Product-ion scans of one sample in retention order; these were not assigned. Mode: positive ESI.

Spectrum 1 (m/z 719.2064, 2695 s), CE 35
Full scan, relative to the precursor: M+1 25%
'252.250','8'
'274.946','8'
'286.951','6'
'307.338','7'
'329.190','4'
'397.302','5'
'457.000','9'
'499.332','7'
'510.245','7'
'542.311','100'
'543.456','31'
'553.393','7'
'557.594','9'
'582.061','4'
'642.705','5'
'657.401','5'
'668.462','9'
'675.410','9'
'686.186','9'
'687.628','14'
'688.303','9'
'700.423','5'

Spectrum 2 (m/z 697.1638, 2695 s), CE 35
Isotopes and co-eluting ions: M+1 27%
'302.148','5'
'317.144','100'
'479.214','4'
'565.143','47'
'611.172','8'

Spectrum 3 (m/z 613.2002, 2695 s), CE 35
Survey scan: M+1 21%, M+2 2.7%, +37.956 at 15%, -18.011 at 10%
'271.050','8'
'317.186','10'
'318.077','6'
'319.223','5'
'395.108','5'
'434.285','5'
'451.312','8'
'469.079','5'
'479.159','5'
'480.191','5'
'491.307','13'
'558.925','5'
'577.231','56'
'594.555','27'
'595.238','100'

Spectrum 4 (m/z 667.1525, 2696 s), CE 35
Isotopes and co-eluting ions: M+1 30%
'287.103','100'
'449.191','5'
'535.157','63'
'581.113','6'
'622.289','4'
'648.312','8'

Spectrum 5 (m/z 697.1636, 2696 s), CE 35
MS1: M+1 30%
'302.128','5'
'317.123','100'
'479.181','5'
'521.086','4'
'565.129','46'
'611.277','8'

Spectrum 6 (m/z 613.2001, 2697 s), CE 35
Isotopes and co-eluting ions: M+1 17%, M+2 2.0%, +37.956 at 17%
'271.088','5'
'274.190','4'
'317.219','11'
'318.231','18'
'319.221','9'
'451.320','11'
'468.925','6'
'474.959','6'
'481.135','7'
'491.291','27'
'511.104','5'
'553.111','4'
'559.042','29'
'577.108','76'
'594.177','7'
'595.157','100'

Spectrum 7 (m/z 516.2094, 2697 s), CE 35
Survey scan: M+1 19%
'162.880','54'
'186.995','6'
'252.992','5'
'271.007','30'
'288.968','100'
'306.981','79'

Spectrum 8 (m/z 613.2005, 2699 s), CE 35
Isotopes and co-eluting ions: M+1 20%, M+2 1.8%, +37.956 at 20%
'317.798','14'
'319.136','11'
'397.302','7'
'433.116','6'
'451.079','4'
'469.019','6'
'491.286','22'
'559.107','12'
'577.110','44'
'581.492','5'
'594.476','10'
'595.160','100'

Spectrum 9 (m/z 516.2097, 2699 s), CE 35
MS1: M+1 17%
'162.961','46'
'253.011','6'
'271.069','32'
'288.972','100'
'307.013','77'
'498.404','4'

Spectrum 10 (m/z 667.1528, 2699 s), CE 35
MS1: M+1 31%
'287.167','100'
'449.172','5'
'535.196','69'
'581.135','6'

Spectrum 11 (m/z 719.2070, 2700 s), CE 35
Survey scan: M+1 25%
'214.905','4'
'271.296','4'
'309.025','5'
'313.105','5'
'327.109','5'
'330.050','10'
'397.772','8'
'415.412','9'
'442.340','4'
'452.792','5'
'491.366','7'
'506.435','11'
'510.533','5'
'531.337','6'
'536.113','6'
'541.239','6'
'542.415','100'
'543.501','23'
'556.398','6'
'558.273','7'
'590.526','10'
'595.569','4'
'611.514','12'
'629.130','9'
'644.151','6'
'660.871','4'
'670.234','6'
'674.107','20'
'675.211','39'
'683.134','5'
'687.109','5'
'700.446','19'
'701.259','24'

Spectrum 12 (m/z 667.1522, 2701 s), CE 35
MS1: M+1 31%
'287.157','100'
'449.263','5'
'535.168','69'
'581.131','6'

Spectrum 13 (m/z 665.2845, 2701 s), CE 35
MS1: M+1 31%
'464.325','44'
'490.330','4'
'508.127','16'
'585.385','14'
'603.405','7'
'621.310','61'
'629.327','10'
'647.263','100'

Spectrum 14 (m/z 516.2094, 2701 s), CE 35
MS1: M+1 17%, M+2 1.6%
'162.878','52'
'252.986','6'
'270.931','34'
'288.955','100'
'307.040','71'
'498.492','4'

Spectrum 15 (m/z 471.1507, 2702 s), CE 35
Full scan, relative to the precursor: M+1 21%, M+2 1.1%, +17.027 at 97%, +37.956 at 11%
'162.998','11'
'179.143','7'
'205.094','21'
'206.030','7'
'223.212','100'
'224.133','43'
'307.170','4'
'309.982','6'
'385.411','7'
'428.255','17'
'435.964','9'
'454.123','51'
'455.071','13'
'455.808','6'
'463.258','5'

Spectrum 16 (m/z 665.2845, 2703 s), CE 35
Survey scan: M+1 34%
'315.228','4'
'464.291','44'
'508.135','16'
'585.406','13'
'603.353','8'
'621.313','57'
'629.343','12'
'647.294','100'

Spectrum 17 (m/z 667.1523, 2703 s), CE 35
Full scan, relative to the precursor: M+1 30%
'287.168','100'
'449.161','5'
'535.176','70'
'581.081','6'
'649.283','5'

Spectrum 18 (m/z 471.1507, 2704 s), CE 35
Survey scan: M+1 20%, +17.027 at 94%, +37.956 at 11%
'163.004','5'
'205.098','29'
'206.145','4'
'223.106','100'
'224.171','36'
'233.034','4'
'264.981','6'
'309.194','10'
'310.208','14'
'343.243','4'
'389.459','8'
'397.072','6'
'427.284','10'
'428.758','5'
'436.262','10'
'444.345','5'
'453.354','27'
'454.254','83'
'454.978','17'
'463.081','12'

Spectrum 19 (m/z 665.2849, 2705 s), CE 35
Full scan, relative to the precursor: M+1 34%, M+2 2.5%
'315.225','4'
'464.299','41'
'490.356','4'
'508.176','15'
'585.305','14'
'603.333','7'
'621.324','55'
'629.289','12'
'647.342','100'

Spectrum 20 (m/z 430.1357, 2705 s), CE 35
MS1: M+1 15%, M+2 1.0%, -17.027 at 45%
'192.950','16'
'207.132','16'
'248.902','25'
'254.157','11'
'307.336','17'
'316.256','9'
'325.345','12'
'337.228','17'
'339.285','22'
'355.380','22'
'386.189','25'
'411.399','100'
'412.990','22'

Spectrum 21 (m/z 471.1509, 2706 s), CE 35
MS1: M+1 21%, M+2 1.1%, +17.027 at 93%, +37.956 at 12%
'205.140','32'
'206.058','6'
'223.132','100'
'224.153','52'
'308.347','5'
'309.335','13'
'366.259','8'
'391.074','6'
'427.030','5'
'436.183','8'
'437.128','4'
'454.115','71'
'460.687','10'

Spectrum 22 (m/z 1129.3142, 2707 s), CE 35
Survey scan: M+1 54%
'501.285','100'
'779.473','46'
'1087.273','59'

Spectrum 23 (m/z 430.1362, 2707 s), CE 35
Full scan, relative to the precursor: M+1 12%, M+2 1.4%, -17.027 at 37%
'148.970','44'
'192.986','31'
'231.050','36'
'241.225','23'
'252.969','90'
'356.355','44'
'385.174','83'
'386.357','47'
'411.409','100'
'412.226','26'

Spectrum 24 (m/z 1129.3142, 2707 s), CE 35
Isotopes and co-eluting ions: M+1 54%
'370.827','33'
'565.292','56'
'658.367','35'
'863.120','33'
'885.481','33'
'962.966','28'
'1013.578','100'
'1044.060','28'
'1097.235','25'
'1111.410','85'

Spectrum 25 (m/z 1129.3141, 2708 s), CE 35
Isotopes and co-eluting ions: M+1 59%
'963.800','100'
'1069.689','92'

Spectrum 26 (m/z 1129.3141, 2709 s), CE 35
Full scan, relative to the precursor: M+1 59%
'676.513','100'
'979.547','85'

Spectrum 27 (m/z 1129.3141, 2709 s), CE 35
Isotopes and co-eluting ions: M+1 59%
'333.821','37'
'541.262','15'
'564.112','21'
'621.262','21'
'631.384','100'
'873.604','15'
'944.198','29'
'969.486','70'
'1016.444','22'
'1086.488','21'
'1112.251','33'

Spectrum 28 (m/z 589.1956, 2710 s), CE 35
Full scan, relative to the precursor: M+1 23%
'279.323','6'
'301.184','13'
'311.090','32'
'323.312','19'
'325.275','4'
'335.175','6'
'341.260','7'
'347.182','18'
'419.131','9'
'460.295','7'
'505.105','6'
'523.310','17'
'541.178','19'
'559.218','100'
'570.444','11'
'571.332','14'

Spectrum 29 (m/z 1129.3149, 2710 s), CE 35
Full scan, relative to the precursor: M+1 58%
'644.514','16'
'791.273','100'

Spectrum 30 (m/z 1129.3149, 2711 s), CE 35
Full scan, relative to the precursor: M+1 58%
'788.715','76'
'1048.792','100'
'1086.922','94'

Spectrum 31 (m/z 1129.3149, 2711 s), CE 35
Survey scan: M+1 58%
'365.765','25'
'614.873','17'
'631.105','100'
'755.290','15'
'808.103','17'
'910.978','27'
'951.057','25'
'999.730','21'
'1020.505','15'
'1021.861','25'
'1086.680','23'

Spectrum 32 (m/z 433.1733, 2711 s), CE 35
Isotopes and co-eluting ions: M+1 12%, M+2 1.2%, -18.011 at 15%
'139.076','4'
'271.117','100'
'415.170','4'

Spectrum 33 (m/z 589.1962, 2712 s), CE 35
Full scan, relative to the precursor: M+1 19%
'311.233','27'
'323.209','36'
'325.203','4'
'335.306','5'
'340.753','8'
'353.169','5'
'401.338','6'
'419.302','4'
'505.160','9'
'523.275','22'
'541.275','22'
'559.208','100'
'570.501','4'
'571.404','9'

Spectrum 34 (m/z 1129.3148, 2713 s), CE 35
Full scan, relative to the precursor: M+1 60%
'599.554','54'
'631.495','70'
'711.668','46'
'774.531','100'
'1049.240','47'

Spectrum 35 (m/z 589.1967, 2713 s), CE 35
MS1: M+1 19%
'291.103','4'
'311.164','21'
'323.164','44'
'335.123','10'
'401.195','5'
'505.262','6'
'523.201','24'
'535.270','4'
'541.226','20'
'559.273','100'
'571.417','16'

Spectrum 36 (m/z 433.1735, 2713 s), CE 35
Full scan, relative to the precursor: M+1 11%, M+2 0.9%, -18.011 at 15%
'271.075','100'
'415.199','4'

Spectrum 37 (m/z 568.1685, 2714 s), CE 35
'271.088','89'
'272.086','100'
'273.056','84'
'274.144','28'
'403.183','4'
'404.280','5'
'405.194','11'
'406.211','6'
'433.096','14'
'434.226','35'
'435.143','89'
'436.135','46'

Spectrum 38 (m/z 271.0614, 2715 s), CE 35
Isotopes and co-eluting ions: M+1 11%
'118.950','10'
'120.955','7'
'144.905','19'
'152.886','100'
'153.933','6'
'163.030','4'
'203.118','18'
'211.067','5'
'225.010','29'
'229.110','38'
'243.149','10'

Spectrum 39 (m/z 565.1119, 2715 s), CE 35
'271.130','100'
'433.100','44'

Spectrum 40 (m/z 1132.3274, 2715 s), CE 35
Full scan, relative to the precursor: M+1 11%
'450.375','49'
'632.368','52'
'883.800','78'
'959.125','100'
'1072.639','52'
'1095.830','41'
'1104.853','64'

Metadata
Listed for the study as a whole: Petroselinum crispum, blank sample
Acquired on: LTQ-FT (Thermo Fisher Scientific)
Run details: cultivar: Paramount; organism: Petroselinum crispum; treatment: cultivation shelf grown, 34S labeled
Title: LC-MS analysis of parsley
